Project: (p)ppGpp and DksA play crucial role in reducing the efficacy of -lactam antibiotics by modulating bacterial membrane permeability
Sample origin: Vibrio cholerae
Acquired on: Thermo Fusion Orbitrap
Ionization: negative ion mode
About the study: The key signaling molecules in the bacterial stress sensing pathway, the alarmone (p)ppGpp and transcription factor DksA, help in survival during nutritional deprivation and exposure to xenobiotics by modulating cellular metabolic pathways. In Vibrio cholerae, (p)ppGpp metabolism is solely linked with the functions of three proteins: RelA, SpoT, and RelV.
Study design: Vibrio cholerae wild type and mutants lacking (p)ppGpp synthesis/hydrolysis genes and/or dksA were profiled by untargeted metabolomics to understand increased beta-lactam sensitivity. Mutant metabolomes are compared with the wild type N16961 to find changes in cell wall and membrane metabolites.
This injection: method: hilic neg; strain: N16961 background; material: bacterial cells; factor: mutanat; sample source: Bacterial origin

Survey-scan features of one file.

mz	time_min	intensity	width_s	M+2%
72.0089	3.10	5.9e3	46	-
270.0864	3.10	4.9e3	16	-
330.6998	3.13	5.0e4	55	-
260.7615	3.13	4.7e4	51	-
411.1079	3.13	4.3e4	14	39
199.1704	3.13	4.0e4	177	-
242.9854	3.13	3.6e4	117	-
220.9710	3.13	3.5e4	44	-
406.6296	3.13	3.4e4	48	-
408.6269	3.13	3.3e4	48	-
152.0352	3.13	3.2e4	201	-
318.7202	3.13	3.0e4	51	-
336.6916	3.13	2.9e4	50	-
484.5568	3.13	2.9e4	32	-
162.9398	3.13	2.8e4	16	-
483.3191	3.13	2.5e4	9	-
410.6242	3.13	2.1e4	48	-
466.5850	3.13	2.1e4	34	-
704.3576	3.13	1.9e4	21	-
542.5153	3.13	1.7e4	30	-
554.4948	3.13	1.7e4	34	-
468.5826	3.13	1.6e4	34	-
538.5203	3.13	1.5e4	30	-
708.3518	3.13	1.4e4	19	-
222.9681	3.13	1.4e4	37	-
394.6500	3.13	1.4e4	37	-
630.4249	3.13	1.4e4	34	-
486.5540	3.13	1.2e4	30	-
209.8535	3.13	1.2e4	14	-
244.9825	3.13	1.2e4	74	-
293.0661	3.13	1.2e4	16	-
634.4194	3.13	1.2e4	18	-
285.7834	3.13	1.1e4	50	-
230.1035	3.13	1.1e4	9	-
357.7188	3.13	1.1e4	48	-
560.4866	3.13	1.1e4	41	-
612.4539	3.13	1.1e4	19	-
478.5651	3.13	1.0e4	35	-
301.1406	3.13	1.0e4	12	-
507.5813	3.13	1.0e4	16	-
